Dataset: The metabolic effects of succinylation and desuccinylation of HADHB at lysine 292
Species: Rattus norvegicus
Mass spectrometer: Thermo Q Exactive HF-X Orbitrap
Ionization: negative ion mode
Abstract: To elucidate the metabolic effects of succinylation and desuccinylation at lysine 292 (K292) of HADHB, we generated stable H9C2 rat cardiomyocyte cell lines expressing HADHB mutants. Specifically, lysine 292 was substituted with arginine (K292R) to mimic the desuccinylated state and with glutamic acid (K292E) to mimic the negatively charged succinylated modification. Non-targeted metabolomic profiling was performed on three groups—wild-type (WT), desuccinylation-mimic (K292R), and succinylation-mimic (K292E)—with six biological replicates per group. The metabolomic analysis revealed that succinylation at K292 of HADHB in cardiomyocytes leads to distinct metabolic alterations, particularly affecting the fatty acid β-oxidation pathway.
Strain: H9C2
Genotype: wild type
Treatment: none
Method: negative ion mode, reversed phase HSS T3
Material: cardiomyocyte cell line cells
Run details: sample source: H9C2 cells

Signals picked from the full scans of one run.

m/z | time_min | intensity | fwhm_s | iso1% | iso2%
391.249 | 7.42 | 5.7e5 | 18 | - | -
467.215 | 7.42 | 4.9e5 | 4 | - | -
653.301 | 7.44 | 3.4e6 | 18 | 36 | 11
459.433 | 7.44 | 1.9e6 | 3 | 40 | -
457.422 | 7.44 | 1.8e6 | 3 | - | -
351.165 | 7.44 | 1.6e6 | 12 | 25 | -
347.224 | 7.44 | 1.5e6 | 27 | - | -
671.267 | 7.44 | 1.1e6 | 3 | - | -
505.170 | 7.44 | 1.0e6 | 11 | 35 | -
287.223 | 7.44 | 6.9e5 | 5 | - | -
424.952 | 7.44 | 6.8e5 | 12 | - | -
275.219 | 7.44 | 4.9e5 | 4 | - | -
281.211 | 7.45 | 1.4e6 | 5 | - | -
599.247 | 7.45 | 1.4e6 | 5 | - | -
601.250 | 7.45 | 7.6e5 | 5 | - | -
412.306 | 7.45 | 7.3e5 | 3 | - | -
487.158 | 7.45 | 6.9e5 | 10 | - | -
326.271 | 7.45 | 6.2e5 | 3 | - | -
431.097 | 7.45 | 4.8e5 | 21 | - | -
119.034 | 7.46 | 5.1e6 | 3 | - | -
633.208 | 7.46 | 1.2e6 | 5 | - | -
635.204 | 7.46 | 9.6e5 | 5 | - | -
631.210 | 7.46 | 8.8e5 | 5 | - | -
415.034 | 7.46 | 8.5e5 | 10 | - | -
597.244 | 7.46 | 8.5e5 | 5 | - | -
280.814 | 7.46 | 6.8e5 | 5 | - | -
417.032 | 7.46 | 5.8e5 | 14 | - | -
463.011 | 7.47 | 4.9e6 | 12 | - | -
442.959 | 7.47 | 2.6e6 | 14 | - | -
436.972 | 7.47 | 2.3e6 | 17 | - | -
444.957 | 7.47 | 9.7e5 | 15 | - | -
426.948 | 7.47 | 6.9e5 | 11 | - | -
450.992 | 7.47 | 6.6e5 | 8 | - | -
476.340 | 7.47 | 6.5e5 | 14 | - | -
558.468 | 7.47 | 5.3e5 | 8 | - | -
282.810 | 7.47 | 5.0e5 | 3 | - | -
385.251 | 7.49 | 4.3e6 | 6 | 24 | -
465.007 | 7.49 | 3.7e6 | 11 | 16 | 42
461.012 | 7.49 | 2.4e6 | 12 | 23 | -
309.243 | 7.49 | 1.4e6 | 5 | - | -
649.108 | 7.49 | 9.7e5 | 5 | - | -
409.174 | 7.49 | 9.5e5 | 3 | - | -
448.995 | 7.49 | 9.1e5 | 10 | - | -
265.253 | 7.49 | 6.4e5 | 3 | - | -
372.278 | 7.49 | 6.1e5 | 26 | - | -
400.992 | 7.49 | 5.9e5 | 11 | - | -
438.968 | 7.50 | 5.1e6 | 17 | 20 | 107
381.230 | 7.50 | 1.4e6 | 7 | - | -
465.983 | 7.50 | 6.6e5 | 13 | - | -
467.981 | 7.50 | 6.0e5 | 14 | - | -
498.968 | 7.50 | 5.5e5 | 11 | - | -
417.170 | 7.50 | 5.1e5 | 3 | - | -
369.301 | 7.50 | 5.1e5 | 8 | - | -
358.243 | 7.51 | 3.2e6 | 4 | 22 | -
313.079 | 7.51 | 2.5e6 | 7 | - | -
381.196 | 7.51 | 1.6e6 | 3 | - | -
439.304 | 7.51 | 1.5e6 | 4 | - | -
474.926 | 7.51 | 1.3e6 | 17 | - | -
75.807 | 7.51 | 1.1e6 | 4 | - | -
310.176 | 7.51 | 1.1e6 | 6 | - | -
376.251 | 7.51 | 9.8e5 | 14 | - | -
296.205 | 7.51 | 8.1e5 | 3 | - | -
391.272 | 7.51 | 7.6e5 | 8 | - | -
314.078 | 7.51 | 5.9e5 | 6 | - | -
341.305 | 7.51 | 5.6e5 | 8 | - | -
673.268 | 7.51 | 5.0e5 | 7 | - | -
373.241 | 7.51 | 4.9e5 | 32 | - | -
321.208 | 7.52 | 1.4e6 | 14 | 21 | -
647.107 | 7.52 | 1.3e6 | 5 | 67 | -
371.065 | 7.52 | 9.0e5 | 17 | - | -
91.021 | 7.52 | 8.8e5 | 7 | - | -
623.251 | 7.52 | 8.3e5 | 5 | - | -
432.051 | 7.52 | 7.1e5 | 11 | - | -
298.047 | 7.52 | 7.1e5 | 8 | - | -
446.376 | 7.52 | 6.4e5 | 8 | - | -
558.461 | 7.52 | 5.9e5 | 5 | - | -
327.180 | 7.52 | 5.1e5 | 15 | - | -
470.932 | 7.52 | 5.0e5 | 17 | - | -
625.251 | 7.52 | 4.7e5 | 4 | - | -
112.051 | 7.54 | 1.5e6 | 8 | - | -
472.927 | 7.54 | 1.2e6 | 17 | - | -
135.030 | 7.54 | 1.2e6 | 7 | - | -
476.921 | 7.54 | 9.0e5 | 14 | - | -
129.038 | 7.54 | 5.6e5 | 15 | - | -
631.491 | 7.54 | 5.0e5 | 3 | - | -
405.008 | 7.55 | 6.4e6 | 17 | 18 | 94
403.010 | 7.55 | 3.5e6 | 16 | 16 | -
355.284 | 7.55 | 1.4e6 | 4 | - | -
106.043 | 7.55 | 1.3e6 | 2 | - | -
425.258 | 7.55 | 6.7e5 | 11 | - | -
265.217 | 7.55 | 4.9e5 | 16 | - | -
427.052 | 7.56 | 4.4e6 | 11 | 20 | -
361.242 | 7.56 | 3.0e6 | 22 | - | -
409.001 | 7.56 | 2.4e6 | 17 | - | -
363.184 | 7.56 | 1.2e6 | 7 | - | -
410.997 | 7.56 | 7.7e5 | 8 | - | -
325.238 | 7.56 | 6.1e5 | 6 | - | -
432.025 | 7.56 | 6.0e5 | 11 | - | -
393.214 | 7.56 | 5.1e5 | 5 | - | -
353.199 | 7.57 | 2.6e6 | 7 | 23 | -
443.223 | 7.57 | 1.9e6 | 5 | 28 | 51
433.046 | 7.57 | 1.5e6 | 10 | - | -
134.046 | 7.57 | 1.1e6 | 8 | - | -
179.055 | 7.57 | 9.3e5 | 8 | - | -
311.294 | 7.57 | 8.3e5 | 5 | - | -
464.013 | 7.57 | 7.5e5 | 11 | - | -
148.051 | 7.57 | 5.9e5 | 5 | - | -
434.020 | 7.57 | 5.5e5 | 10 | - | -
130.040 | 7.59 | 5.1e6 | 4 | - | -
157.051 | 7.59 | 3.7e6 | 4 | - | -
172.062 | 7.59 | 3.1e6 | 4 | - | -
291.233 | 7.59 | 2.7e6 | 5 | 32 | -
118.040 | 7.59 | 2.6e6 | 4 | - | -
133.051 | 7.59 | 2.6e6 | 4 | - | -
171.067 | 7.59 | 2.6e6 | 4 | - | -
120.056 | 7.59 | 2.4e6 | 5 | - | -
213.089 | 7.59 | 2.3e6 | 3 | - | -
186.077 | 7.59 | 2.2e6 | 3 | - | -
147.067 | 7.59 | 2.0e6 | 5 | - | -
132.055 | 7.59 | 1.7e6 | 4 | - | -
116.024 | 7.59 | 1.6e6 | 4 | - | -
198.078 | 7.59 | 1.5e6 | 5 | - | -
159.067 | 7.59 | 1.4e6 | 4 | - | -
109.039 | 7.59 | 1.2e6 | 4 | - | -
225.088 | 7.59 | 1.1e6 | 3 | - | -
184.062 | 7.59 | 1.0e6 | 3 | - | -
188.093 | 7.59 | 9.7e5 | 4 | - | -
158.046 | 7.59 | 8.8e5 | 5 | - | -
212.094 | 7.59 | 8.3e5 | 4 | - | -
210.077 | 7.59 | 8.2e5 | 5 | - | -
169.051 | 7.59 | 7.6e5 | 5 | - | -
89.013 | 7.59 | 7.3e5 | 6 | - | -
105.045 | 7.59 | 7.2e5 | 4 | - | -
200.093 | 7.59 | 6.5e5 | 3 | - | -
173.046 | 7.59 | 6.5e5 | 5 | - | -
161.045 | 7.59 | 5.9e5 | 10 | - | -
173.082 | 7.59 | 5.5e5 | 3 | - | -
239.105 | 7.59 | 5.2e5 | 7 | - | -
369.027 | 7.59 | 4.6e5 | 10 | - | -
439.305 | 7.60 | 1.7e6 | 4 | - | -
92.024 | 7.60 | 1.6e6 | 6 | - | -
134.035 | 7.60 | 1.3e6 | 6 | - | -
107.024 | 7.60 | 1.1e6 | 5 | - | -
496.971 | 7.60 | 6.1e5 | 13 | - | -
161.082 | 7.60 | 5.3e5 | 4 | - | -
469.002 | 7.60 | 5.1e5 | 11 | - | -
90.009 | 7.61 | 4.1e6 | 5 | - | -
415.306 | 7.61 | 1.7e6 | 2 | - | -
363.222 | 7.61 | 1.3e6 | 14 | - | -
415.260 | 7.61 | 1.1e6 | 5 | - | -
406.275 | 7.61 | 8.1e5 | 3 | - | -
609.509 | 7.62 | 8.6e5 | 5 | - | -
452.984 | 7.62 | 6.6e5 | 21 | - | -
371.044 | 7.62 | 5.5e5 | 17 | - | -
344.243 | 7.64 | 2.8e6 | 7 | 22 | -
285.243 | 7.64 | 2.1e6 | 5 | 16 | -
557.478 | 7.64 | 1.2e6 | 4 | - | -
397.226 | 7.64 | 9.4e5 | 5 | - | -
777.562 | 7.64 | 6.3e5 | 6 | - | -
381.247 | 7.64 | 4.9e5 | 16 | - | -
571.493 | 7.65 | 5.1e6 | 4 | - | -
295.228 | 7.65 | 3.8e6 | 5 | 19 | -
559.490 | 7.65 | 3.0e6 | 4 | - | -
771.522 | 7.65 | 2.1e6 | 3 | - | -
766.532 | 7.65 | 1.4e6 | 25 | - | -
378.234 | 7.65 | 8.5e5 | 12 | - | -
583.492 | 7.65 | 6.7e5 | 5 | - | -
726.543 | 7.65 | 6.1e5 | 8 | - | -
760.518 | 7.65 | 5.7e5 | 11 | - | -
392.193 | 7.65 | 5.6e5 | 10 | - | -
382.172 | 7.65 | 5.1e5 | 8 | - | -
593.306 | 7.65 | 5.0e5 | 16 | - | -
83.024 | 7.66 | 4.4e6 | 3 | - | -
476.304 | 7.66 | 9.3e5 | 14 | - | -
766.543 | 7.66 | 8.4e5 | 19 | - | -
447.334 | 7.66 | 5.6e5 | 19 | - | -
764.519 | 7.66 | 4.8e5 | 8 | - | -
311.258 | 7.67 | 5.8e6 | 4 | 20 | -
313.276 | 7.67 | 2.9e6 | 4 | 24 | -
379.198 | 7.67 | 1.6e6 | 10 | 28 | -
333.228 | 7.67 | 1.0e6 | 4 | - | -
428.282 | 7.67 | 7.1e5 | 4 | - | -
369.301 | 7.67 | 4.9e5 | 8 | - | -
543.407 | 7.67 | 4.9e5 | 15 | - | -
323.258 | 7.69 | 2.6e6 | 5 | 22 | -
335.226 | 7.69 | 2.2e6 | 16 | 21 | -
279.269 | 7.69 | 1.8e6 | 4 | - | -
355.262 | 7.69 | 1.2e6 | 3 | - | -
356.227 | 7.69 | 1.2e6 | 7 | - | -
106.031 | 7.69 | 7.2e5 | 5 | - | -
221.103 | 7.70 | 9.0e5 | 5 | - | -
301.022 | 7.70 | 7.4e5 | 5 | - | -
454.978 | 7.70 | 5.9e5 | 25 | - | -
299.258 | 7.71 | 2.8e6 | 5 | 23 | -
411.150 | 7.71 | 1.3e6 | 3 | - | -
521.083 | 7.71 | 9.8e5 | 5 | 49 | 50
365.281 | 7.71 | 9.3e5 | 3 | - | -
419.020 | 7.71 | 8.0e5 | 21 | - | -
421.019 | 7.71 | 6.8e5 | 13 | - | -
330.230 | 7.71 | 5.9e5 | 5 | - | -
